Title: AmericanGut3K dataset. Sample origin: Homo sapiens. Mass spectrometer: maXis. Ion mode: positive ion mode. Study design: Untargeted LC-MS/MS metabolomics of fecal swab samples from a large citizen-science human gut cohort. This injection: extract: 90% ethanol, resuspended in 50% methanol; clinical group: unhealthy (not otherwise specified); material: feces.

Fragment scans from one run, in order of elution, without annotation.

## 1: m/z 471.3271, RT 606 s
471.3301 100
468.4787 11
468.2566 7
425.3168 7
357.1500 6
289.1055 6
283.1819 6
273.2488 8
231.2574 13
160.1417 6

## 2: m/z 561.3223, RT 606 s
561.3208 100
559.5255 9
559.3839 95
559.3018 8
558.3857 8
547.3306 8
515.3177 12
457.2784 12
265.2556 6
190.8080 10

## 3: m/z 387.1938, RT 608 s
387.1992 100
385.3892 5
385.2889 8
385.2524 12
384.1352 5
341.1870 5
259.2407 4
198.1353 8
109.0931 5

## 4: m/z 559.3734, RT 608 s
557.5574 69
556.5322 47
515.3065 100
333.2537 31
285.1281 32
265.1509 35
203.1233 32
166.1120 32
124.0887 100
87.0421 92

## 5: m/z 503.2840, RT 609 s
503.2835 100
501.5048 7
501.4358 7
501.3786 4
501.3382 4
457.2649 4
426.3011 3
416.3685 4
399.2584 5
179.7845 4

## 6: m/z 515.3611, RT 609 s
513.4185 95
512.4520 86
489.8033 100
482.3771 64
470.3179 93
242.1736 77
208.1810 57
204.1284 73
109.0965 59
86.1032 84

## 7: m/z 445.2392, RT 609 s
445.2412 100
443.3364 19
443.2967 32
399.2378 23
379.1618 7
317.2156 7
299.1517 7
264.8290 7
185.1332 5
95.0830 6

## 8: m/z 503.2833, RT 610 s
503.2853 100
501.3470 14
500.4231 6
485.4365 6
457.2673 6
407.4167 6
242.2592 6
226.1573 8
165.0927 6
127.0777 7

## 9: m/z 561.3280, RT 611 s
561.3226 100
559.5134 15
559.3829 91
516.3385 8
515.3170 11
457.2696 10
393.0172 9
310.3048 16
263.2526 10
81.0684 15

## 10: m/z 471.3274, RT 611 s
471.3314 100
469.4310 11
468.4330 6
443.6974 6
425.3333 6
200.1967 6
175.1463 8
160.0938 6
147.1138 7
145.0964 5

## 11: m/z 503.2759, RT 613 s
501.3359 100
501.2912 27
500.4180 34
487.4816 22
457.2705 49
400.2472 49
363.1478 24
355.2916 23
291.2761 26
203.9851 24

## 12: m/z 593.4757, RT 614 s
593.4700 100
590.3642 9
433.2971 7
431.0228 6
327.2250 9
311.2961 7
279.9173 9
217.1055 7
214.1630 6
211.1319 7

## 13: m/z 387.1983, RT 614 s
387.2004 100
385.2862 12
385.2457 24
341.1945 21
340.3661 8
320.9627 6
296.3309 5
233.1864 7
166.1086 5
133.0878 4

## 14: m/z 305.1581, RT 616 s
305.1539 100
303.1433 18
235.1754 8
212.2382 9

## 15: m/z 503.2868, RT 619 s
503.2823 100
501.4492 3
501.3865 6
501.3239 6
501.2767 4
457.2997 9
433.0150 4
399.2379 4
165.1266 5
88.0754 3

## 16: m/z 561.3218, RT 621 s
561.3268 87
559.5123 31
559.3807 100
516.3329 7
515.3259 17
247.2390 9
245.2278 8
184.1374 6
175.1498 7
83.0878 8

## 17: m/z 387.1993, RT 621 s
387.2011 100
385.2963 9
385.2548 10
341.1914 10

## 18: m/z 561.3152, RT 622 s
559.5173 33
559.3808 100
515.3192 14
511.1049 7
414.3173 7
283.2651 12
265.1206 9
245.2207 8
194.1591 7
141.1654 7

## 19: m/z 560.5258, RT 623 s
560.5237 100
557.3717 11
557.3173 10
515.3141 16
469.3105 15
285.1387 8
282.2807 7
263.2428 8
163.1452 8
95.0829 12

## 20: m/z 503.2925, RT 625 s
501.3496 50
500.4282 49
458.2827 53
457.2756 86
437.2662 40
399.2342 100
299.1437 39
278.2484 46
270.8058 60
98.9820 53

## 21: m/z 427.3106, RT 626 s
427.3064 100
381.2490 5
380.3112 6
368.1117 5
365.1927 8
244.2153 6
202.1668 9
165.0955 9
135.0838 9
118.0821 7

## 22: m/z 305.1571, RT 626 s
305.1597 100
303.3004 11
303.2347 9
303.1346 9
303.1039 6

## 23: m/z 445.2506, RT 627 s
443.3333 15
443.2911 100
419.2139 14
400.2410 26
399.2397 12
399.1595 18
383.3641 11
341.1976 20
124.0587 11
123.1142 18

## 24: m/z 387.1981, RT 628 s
387.2018 100
385.2538 30
341.1983 4
341.1622 5
301.0086 4
211.1210 5
196.0674 5
167.0464 4
123.0790 5

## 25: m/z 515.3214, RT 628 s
513.4052 40
513.3326 100
512.5163 68
497.3814 32
486.2781 32
305.0050 44
228.2272 47
153.0848 38
140.0804 59
125.0034 35

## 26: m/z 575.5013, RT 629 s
575.5036 75
573.4338 17
573.3608 100
573.3108 15
563.2038 9
527.3632 13
515.0713 10
469.3267 9
163.1482 11
93.0713 12

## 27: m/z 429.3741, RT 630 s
429.3805 14
427.3028 100
328.3139 12
216.1807 7
215.1445 7
193.0835 7
191.1048 8
165.1033 10
160.0910 9
79.0542 7

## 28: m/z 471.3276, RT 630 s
471.3300 100
469.4695 4
468.4727 3
452.3221 3
426.9835 3
423.3525 3
334.3020 3
177.0298 6
89.0604 6

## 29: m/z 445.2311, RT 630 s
443.3249 84
443.2948 100
430.3399 28
400.2347 28
399.2278 26
308.2950 22
225.0435 25
173.0826 28

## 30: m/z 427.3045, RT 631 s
427.2998 100
425.3619 7
425.2083 5
411.3638 6
242.2784 6
220.0980 8
204.1113 5
165.0925 13
